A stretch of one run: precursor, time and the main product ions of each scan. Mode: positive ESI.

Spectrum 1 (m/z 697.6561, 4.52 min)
x <- c(638.4370, 184.0693, 598.4637, 360.3348, 598.4208, 582.5511, 100.1101, 360.3192, 411.3502, 637.4554)
ab <- c(100, 64, 64, 46, 45, 36, 31, 31, 25, 25)

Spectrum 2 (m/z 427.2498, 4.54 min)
x <- c(427.2514, 179.0002, 164.9861, 247.0665, 100.1116, 101.1185, 261.0833, 260.9123, 180.9747)
ab <- c(100, 34, 23, 12, 9, 7, 7, 4, 2)

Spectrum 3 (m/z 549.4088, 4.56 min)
x <- c(549.4038, 489.2480, 377.0837, 317.1088, 119.0799, 443.3471, 469.3367, 133.1018, 361.2569, 199.1412)
ab <- c(100, 67, 16, 12, 10, 9, 7, 6, 6, 6)

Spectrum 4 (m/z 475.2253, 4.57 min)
x <- c(419.1647, 475.2286, 418.1623, 147.0209, 417.1600, 363.1022, 362.1013, 165.0305, 231.0088, 148.0242)
ab <- c(100, 51, 23, 9, 8, 8, 4, 4, 4, 3)

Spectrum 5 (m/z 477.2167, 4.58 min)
x <- c(417.1598, 335.1774, 361.0962, 279.1151, 271.2050, 305.0351, 223.0522, 215.1423, 477.2150, 243.1731)
ab <- c(100, 54, 38, 28, 18, 17, 16, 10, 5, 5)

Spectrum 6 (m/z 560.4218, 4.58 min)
x <- c(560.4179, 88.1132, 473.3132, 417.2585, 361.1948, 88.0775, 305.1364, 473.3336, 361.1793, 417.2388)
ab <- c(100, 19, 11, 7, 4, 3, 3, 2, 2, 1)

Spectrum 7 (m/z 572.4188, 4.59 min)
x <- c(572.4233, 417.1566, 473.3173, 335.1776, 361.1933, 100.1135, 279.1150, 417.2563, 473.2304, 271.1960)
ab <- c(100, 39, 16, 14, 9, 9, 6, 6, 4, 3)

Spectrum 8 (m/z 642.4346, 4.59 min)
x <- c(625.4091, 625.3201, 642.4365, 505.3513, 385.2953, 119.0847, 487.3362, 239.2347, 512.2018, 624.3188)
ab <- c(100, 74, 58, 41, 28, 21, 18, 12, 8, 7)

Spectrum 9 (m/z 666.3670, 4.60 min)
x <- c(621.3092, 666.3680, 509.1861, 565.2482, 453.1244, 433.1533, 335.1794, 279.1135)
ab <- c(100, 99, 13, 8, 3, 3, 2, 2)

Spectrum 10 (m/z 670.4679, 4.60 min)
x <- c(625.3282, 629.3260, 385.2984, 625.4020, 505.3501, 119.0845, 653.4185, 625.3073, 629.2994, 621.3195)
ab <- c(100, 99, 68, 65, 58, 24, 22, 14, 7, 7)

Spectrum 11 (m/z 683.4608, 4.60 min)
x <- c(623.3163, 567.2537, 622.3185, 511.1923, 510.1927, 500.4481, 566.2495, 624.4371, 621.3125, 455.1275)
ab <- c(100, 16, 14, 13, 9, 6, 4, 4, 3, 3)

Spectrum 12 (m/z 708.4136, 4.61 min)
x <- c(88.1134, 621.3101, 88.0765, 509.1837, 565.2503, 706.1517)
ab <- c(100, 50, 7, 5, 4, 4)

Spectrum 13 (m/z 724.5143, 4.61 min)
x <- c(724.5041, 683.2316, 623.3212, 102.1286, 184.0734, 622.3177, 100.1136, 625.4169, 103.1321, 621.3104)
ab <- c(100, 91, 39, 27, 13, 12, 11, 7, 7, 6)

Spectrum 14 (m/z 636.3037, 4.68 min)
x <- c(621.3161, 509.1874, 565.2480, 619.2975, 622.3145)
ab <- c(100, 45, 36, 26, 3)

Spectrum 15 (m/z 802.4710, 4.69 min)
x <- c(644.2974, 182.1646, 802.4780, 784.5720, 184.0720, 784.5927, 742.2485, 785.3351, 643.2953, 182.1306)
ab <- c(100, 63, 40, 15, 14, 9, 9, 9, 6, 6)

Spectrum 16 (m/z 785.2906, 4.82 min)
x <- c(785.2977, 643.2919, 100.1131, 725.2767, 184.0735, 741.2353, 627.3092, 219.1736, 725.2087, 101.1194)
ab <- c(100, 14, 9, 7, 4, 3, 2, 2, 1, 1)

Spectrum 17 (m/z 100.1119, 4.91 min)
x <- c(55.0578, 83.0875, 100.1141, 53.0416)
ab <- c(100, 76, 61, 4)

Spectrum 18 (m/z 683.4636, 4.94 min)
x <- c(683.4640, 623.3171, 59.0654, 610.2932, 567.2541, 510.2101, 666.3076, 623.4256, 623.4747, 545.2632)
ab <- c(100, 25, 6, 6, 4, 3, 2, 2, 2, 2)

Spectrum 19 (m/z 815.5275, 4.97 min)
x <- c(815.5245, 686.3807, 219.1745, 658.3771, 630.3177, 574.2454, 602.3260, 683.5568, 163.1106, 755.4658)
ab <- c(100, 19, 15, 10, 9, 6, 4, 4, 4, 3)

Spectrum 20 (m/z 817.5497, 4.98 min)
x <- c(817.5447, 688.3923, 219.1738, 800.5189, 744.4579, 470.2273, 179.1058, 632.3309, 526.2885, 582.3524)
ab <- c(100, 45, 31, 20, 20, 13, 13, 13, 11, 7)

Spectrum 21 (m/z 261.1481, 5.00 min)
x <- c(98.9772, 99.9817, 219.1279, 178.0612, 160.0386, 141.0025, 139.9994, 160.0025, 201.0221, 158.9972)
ab <- c(100, 38, 37, 35, 29, 26, 25, 21, 19, 15)

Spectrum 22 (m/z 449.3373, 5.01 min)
x <- c(449.3392, 59.0622, 350.3461, 366.1769, 350.2317)
ab <- c(100, 42, 23, 4, 2)

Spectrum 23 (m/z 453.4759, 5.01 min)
x <- c(453.4728, 100.1138, 366.3711, 354.3839, 354.3640, 88.1120, 436.3696, 354.1944, 269.1514, 59.0619)
ab <- c(100, 67, 58, 57, 40, 33, 30, 27, 23, 22)

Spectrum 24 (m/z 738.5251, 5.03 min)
x <- c(697.5229, 184.0699, 514.4509, 638.4466, 651.3793, 698.5178, 638.4748, 311.2531, 100.1098, 721.5151)
ab <- c(100, 34, 18, 15, 12, 11, 11, 9, 9, 8)

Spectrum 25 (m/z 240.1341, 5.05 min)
x <- c(240.1371, 127.0871, 85.0419, 157.9762, 181.1000, 223.1500, 180.9737)
ab <- c(100, 68, 48, 41, 18, 15, 4)

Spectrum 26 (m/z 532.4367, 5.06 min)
x <- c(532.4336, 100.1135, 515.3585, 83.0883, 515.4077, 433.3347, 433.3097, 433.3518)
ab <- c(100, 65, 5, 4, 4, 4, 2, 2)

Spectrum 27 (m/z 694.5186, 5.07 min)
x <- c(694.5151, 579.5305, 474.4649, 492.4756, 664.9775, 692.3087, 654.4175, 628.3988, 448.7793, 280.2660)
ab <- c(100, 11, 10, 8, 8, 3, 3, 2, 2, 2)

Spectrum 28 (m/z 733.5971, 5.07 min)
x <- c(675.5428, 184.0730, 733.5942)
ab <- c(100, 31, 14)

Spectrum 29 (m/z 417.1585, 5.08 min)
x <- c(417.1581, 335.1710, 357.2436, 229.0110, 223.0527, 361.0875, 305.0424, 386.7672, 357.2654, 329.0702)
ab <- c(100, 17, 16, 10, 7, 7, 5, 4, 4, 4)

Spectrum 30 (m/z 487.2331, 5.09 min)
x <- c(417.1583, 487.2308, 147.0188, 165.0299, 361.1007, 210.9896, 361.0811, 228.9997, 387.1523, 305.0313)
ab <- c(100, 44, 11, 9, 6, 6, 6, 4, 4, 3)

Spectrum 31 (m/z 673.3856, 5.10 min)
x <- c(638.3423, 548.0150, 574.4125, 184.0676, 236.2380)
ab <- c(100, 93, 63, 36, 30)

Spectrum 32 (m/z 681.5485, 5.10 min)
x <- c(681.5474, 622.4788, 621.3106, 498.4876, 509.1878, 565.2491, 453.1218, 59.0628, 492.4901, 335.1733)
ab <- c(100, 28, 19, 16, 5, 3, 2, 2, 2, 1)

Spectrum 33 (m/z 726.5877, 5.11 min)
x <- c(726.5847, 100.1127, 184.0719, 697.5182, 709.3165, 638.4514, 185.0763, 83.0876, 627.4222, 514.4564)
ab <- c(100, 10, 8, 5, 3, 1, 1, 1, 1, 1)

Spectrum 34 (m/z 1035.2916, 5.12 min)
x <- c(1035.2990, 697.5157, 698.5196, 697.5469, 638.4449, 639.4643, 698.5749, 698.5485, 514.4628, 699.5220)
ab <- c(100, 69, 46, 24, 23, 9, 5, 4, 4, 3)

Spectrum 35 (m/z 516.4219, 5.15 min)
x <- c(458.4262, 355.2880, 498.2230, 100.1137, 325.3156, 174.1476, 102.1169, 101.1124, 266.1598, 416.2686)
ab <- c(100, 45, 43, 41, 32, 21, 19, 17, 16, 15)

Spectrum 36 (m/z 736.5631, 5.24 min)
x <- c(678.5071, 736.5525, 184.0730)
ab <- c(100, 30, 20)

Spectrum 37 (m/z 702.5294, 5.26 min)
x <- c(184.0730, 185.0762, 684.5522, 124.9997, 700.3193)
ab <- c(100, 26, 5, 4, 2)

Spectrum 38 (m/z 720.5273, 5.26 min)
x <- c(621.3469, 720.5316, 100.1123)
ab <- c(100, 12, 3)

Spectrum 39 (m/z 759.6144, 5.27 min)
x <- c(701.5572, 184.0735)
ab <- c(100, 26)

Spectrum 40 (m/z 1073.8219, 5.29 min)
x <- c(723.5386, 1073.8162, 664.4680, 540.4698)
ab <- c(100, 56, 13, 5)

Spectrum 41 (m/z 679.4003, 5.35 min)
x <- c(184.0730, 59.0635, 621.3373, 185.0785, 621.3607, 186.0781)
ab <- c(100, 49, 32, 19, 12, 7)

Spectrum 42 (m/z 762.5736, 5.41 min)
x <- c(704.5230, 762.5780, 184.0730)
ab <- c(100, 27, 17)

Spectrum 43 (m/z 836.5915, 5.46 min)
x <- c(778.5364, 836.5876, 184.0729, 651.5272)
ab <- c(100, 22, 11, 3)

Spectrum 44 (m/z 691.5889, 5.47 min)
x <- c(184.0727, 185.0763, 186.0775, 673.5577, 689.3678)
ab <- c(100, 34, 14, 5, 2)

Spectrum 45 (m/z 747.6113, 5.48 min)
x <- c(747.6014, 689.5583, 184.0726, 729.5882)
ab <- c(100, 88, 51, 3)

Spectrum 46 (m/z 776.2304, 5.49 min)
x <- c(776.2316, 371.1015, 355.0702, 717.4512, 445.1169, 593.4542, 741.1998, 429.0870, 281.0503, 341.0179)
ab <- c(100, 33, 32, 23, 18, 16, 16, 15, 13, 13)

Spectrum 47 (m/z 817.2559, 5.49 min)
x <- c(817.2591, 730.5529, 219.1723, 800.5237, 184.0705, 730.5234, 179.1055, 59.0623, 786.0182, 711.5515)
ab <- c(100, 29, 26, 18, 14, 13, 12, 11, 9, 9)

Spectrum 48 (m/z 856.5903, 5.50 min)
x <- c(856.5795, 184.0721, 755.5471, 798.5736, 673.4647, 798.5474, 633.4333, 757.5711, 756.5247, 757.5388)
ab <- c(100, 17, 11, 10, 9, 9, 6, 5, 4, 4)

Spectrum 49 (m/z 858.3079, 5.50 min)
x <- c(858.3107, 100.1124, 776.5186, 593.4405, 59.0630, 776.5461, 184.0753)
ab <- c(100, 16, 14, 10, 3, 3, 3)

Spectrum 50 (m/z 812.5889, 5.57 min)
x <- c(754.5353, 184.0733, 627.5226, 752.5215, 502.3272)
ab <- c(100, 17, 4, 3, 2)

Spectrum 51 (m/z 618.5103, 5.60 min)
x <- c(618.5065, 385.3311, 100.1128, 88.1145, 501.3756, 562.3653, 55.0601, 184.0709)
ab <- c(100, 22, 10, 3, 3, 2, 1, 1)

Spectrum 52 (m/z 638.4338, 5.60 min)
x <- c(621.3069, 638.4250, 509.1814, 565.2479, 88.1128, 223.0459, 335.1785, 551.3266, 495.2727, 88.0771)
ab <- c(100, 82, 23, 18, 13, 5, 4, 4, 3, 3)

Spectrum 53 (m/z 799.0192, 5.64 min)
x <- c(184.0728, 738.5615, 613.4952, 374.2700, 613.5179, 720.4656, 573.4845, 86.0973)
ab <- c(100, 13, 12, 9, 8, 4, 4, 3)

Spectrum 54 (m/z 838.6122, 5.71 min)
x <- c(780.5518, 838.6030, 184.0732, 578.5205)
ab <- c(100, 23, 11, 2)

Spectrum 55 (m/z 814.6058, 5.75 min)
x <- c(756.5530, 184.0726, 814.6034, 755.4625, 631.4689)
ab <- c(100, 15, 15, 5, 5)

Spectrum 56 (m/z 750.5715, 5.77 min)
x <- c(750.5621, 184.0732, 703.5731, 609.4850, 125.0014)
ab <- c(100, 23, 8, 1, 1)

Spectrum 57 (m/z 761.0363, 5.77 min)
x <- c(761.0347, 703.5744, 184.0730, 524.3118, 478.3255, 597.4841, 682.4460, 520.5096, 502.5014, 632.9050)
ab <- c(100, 17, 7, 7, 5, 4, 3, 3, 3, 2)

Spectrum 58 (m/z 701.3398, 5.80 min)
x <- c(184.0741)
ab <- c(100)

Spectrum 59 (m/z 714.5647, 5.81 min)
x <- c(573.4852, 703.5728, 666.4807, 184.0731, 542.4888, 704.5765, 502.4928)
ab <- c(100, 64, 27, 23, 14, 3, 2)

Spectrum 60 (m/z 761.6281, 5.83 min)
x <- c(703.5721, 184.0733)
ab <- c(100, 28)

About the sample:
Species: Homo sapiens
Study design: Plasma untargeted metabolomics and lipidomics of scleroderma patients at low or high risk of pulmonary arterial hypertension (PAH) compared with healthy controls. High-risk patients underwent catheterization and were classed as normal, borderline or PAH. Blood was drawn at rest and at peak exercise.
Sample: method: reversed-phase LC-MS, positive mode, QTOF; treatment: peak exercise; clinical group: scleroderma, low risk of PAH; material: plasma
Data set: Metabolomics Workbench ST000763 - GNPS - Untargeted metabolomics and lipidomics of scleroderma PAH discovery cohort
